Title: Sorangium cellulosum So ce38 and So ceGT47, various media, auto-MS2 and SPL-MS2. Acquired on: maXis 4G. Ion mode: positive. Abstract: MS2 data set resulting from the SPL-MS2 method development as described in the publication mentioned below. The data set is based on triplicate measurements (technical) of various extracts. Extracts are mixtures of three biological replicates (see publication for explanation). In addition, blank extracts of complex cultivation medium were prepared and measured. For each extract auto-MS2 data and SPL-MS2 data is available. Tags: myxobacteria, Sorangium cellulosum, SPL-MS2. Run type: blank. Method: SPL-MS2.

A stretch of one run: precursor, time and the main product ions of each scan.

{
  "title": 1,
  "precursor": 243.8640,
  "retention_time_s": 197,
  "msms": [[160.1121,56],[170.0997,50],[187.1232,100],[188.1244,60]]
}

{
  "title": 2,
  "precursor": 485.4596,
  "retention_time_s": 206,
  "msms": [[213.0869,11],[217.1193,30],[217.1336,53],[226.1531,12],[244.1287,78],[245.1277,27],[254.1650,19],[255.1080,16],[268.1653,21],[269.1586,12],[272.1341,31],[277.1713,100],[278.1736,11],[310.2094,15],[312.1880,11],[341.1824,68],[342.1847,17],[407.2603,11],[423.2276,13],[442.2427,15],[443.2471,20]]
}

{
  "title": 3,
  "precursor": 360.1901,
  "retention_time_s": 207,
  "msms": [[217.1335,38],[218.1339,19],[245.1274,18],[263.1389,35],[269.1588,24],[277.1723,100],[278.1738,20]]
}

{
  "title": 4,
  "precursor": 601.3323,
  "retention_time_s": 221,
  "msms": [[183.1245,3],[211.1447,2],[217.1178,3],[217.1342,2],[223.1184,4],[292.1757,2],[314.1703,8],[320.1716,3],[328.1656,2],[328.6794,2],[346.1503,2],[360.1913,2],[439.2442,10],[440.2472,3],[467.2389,2],[474.2097,5],[502.2756,4],[503.2792,2],[582.3024,2],[583.3065,2],[599.3298,100],[601.3345,10]]
}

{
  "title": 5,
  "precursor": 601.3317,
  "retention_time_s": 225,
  "msms": [[183.1237,2],[217.1340,3],[223.1186,5],[245.1284,2],[285.1557,3],[314.1697,2],[320.1720,4],[321.7129,3],[341.1821,2],[434.2684,2],[439.2448,11],[440.2479,3],[443.2271,2],[484.2658,2],[499.2602,3],[499.7607,2],[502.2755,7],[503.2785,2],[541.8142,5],[582.3026,3],[599.3301,100],[601.3328,9]]
}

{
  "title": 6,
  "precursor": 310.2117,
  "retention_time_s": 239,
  "msms": [[213.1617,100]]
}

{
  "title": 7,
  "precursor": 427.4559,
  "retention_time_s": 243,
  "msms": [[169.1352,3],[183.1497,3],[185.1651,13],[186.1682,1],[197.1287,6],[211.1438,9],[212.1491,1],[213.1597,7],[215.1395,100],[216.1425,15],[217.1458,1],[229.1550,5],[230.1600,1],[245.1285,2],[254.1482,1],[310.2138,1],[327.2307,1],[328.2221,5],[399.1992,1],[413.7333,11],[414.2347,6],[423.2394,1]]
}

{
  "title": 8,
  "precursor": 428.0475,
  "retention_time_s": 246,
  "msms": [[169.1338,26],[170.1373,6],[183.1496,35],[184.1517,7],[197.1283,56],[198.1322,11],[211.1443,100],[212.1477,26],[213.1530,4],[215.1395,15],[216.1437,3],[254.1615,4],[282.2168,4],[310.2126,28],[311.2160,11],[312.1924,20],[313.1936,17],[326.7233,4],[413.7283,5],[414.2334,3],[425.2764,15],[426.2785,3]]
}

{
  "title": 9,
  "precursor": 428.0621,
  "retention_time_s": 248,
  "msms": [[169.1333,18],[183.1492,39],[184.1516,7],[197.1295,40],[198.1320,11],[211.1448,100],[212.1477,25],[213.1538,6],[215.1386,20],[217.1562,21],[218.1572,6],[310.2123,28],[311.2155,9],[312.1929,18],[313.1941,13],[314.2066,22],[330.1726,6],[330.6794,6],[370.2172,6],[425.2770,26],[426.2733,8]]
}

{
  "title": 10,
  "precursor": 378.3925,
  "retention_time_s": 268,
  "msms": [[167.0810,24],[175.0720,16],[183.1514,8],[184.1080,17],[195.0757,23],[201.1240,10],[203.0655,15],[212.1031,79],[229.1554,100],[230.1584,9],[239.1411,13],[267.1339,10],[280.1674,12],[282.1072,7],[288.1546,8],[300.1192,12],[308.1593,8],[309.1446,42],[310.1458,17],[316.1493,20],[326.1681,9],[341.2288,8]]
}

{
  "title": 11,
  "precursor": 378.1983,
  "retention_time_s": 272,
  "msms": [[167.0805,17],[311.6848,21],[326.1707,20],[334.6849,100],[335.6838,21],[344.1898,15]]
}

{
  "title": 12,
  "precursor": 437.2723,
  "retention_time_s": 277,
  "msms": [[183.1498,12],[193.0965,6],[209.1286,6],[211.1434,19],[213.1245,19],[215.1402,6],[225.1622,5],[229.1547,83],[324.1909,8],[326.2076,100],[327.2089,13]]
}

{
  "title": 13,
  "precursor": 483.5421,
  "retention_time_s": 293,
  "msms": [[183.1479,14],[211.1439,28],[215.1394,100],[216.1425,7],[229.1528,8],[230.1124,9],[280.2018,7],[288.1649,8],[294.1810,8],[298.1735,7],[308.1971,27],[309.2000,7],[310.6722,6],[312.1912,9],[313.1495,7],[391.2365,8],[392.2338,10],[409.2426,15],[417.7379,7],[426.2701,7],[427.2712,7],[440.2516,9]]
}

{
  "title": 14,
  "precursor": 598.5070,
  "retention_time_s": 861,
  "msms": [[175.1485,4],[179.1436,5],[207.1726,4],[221.2283,5],[225.1876,6],[235.2436,7],[245.2261,19],[246.2301,7],[253.2523,31],[263.2363,34],[264.2410,9],[281.2471,100],[282.2495,26],[297.2402,8],[299.2571,34],[300.2625,7],[301.1369,6],[321.2387,13],[579.4932,9],[598.5132,11]]
}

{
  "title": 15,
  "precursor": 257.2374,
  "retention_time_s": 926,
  "msms": [[219.2110,17],[220.2141,7],[237.2211,27],[238.2236,8],[255.2322,100]]
}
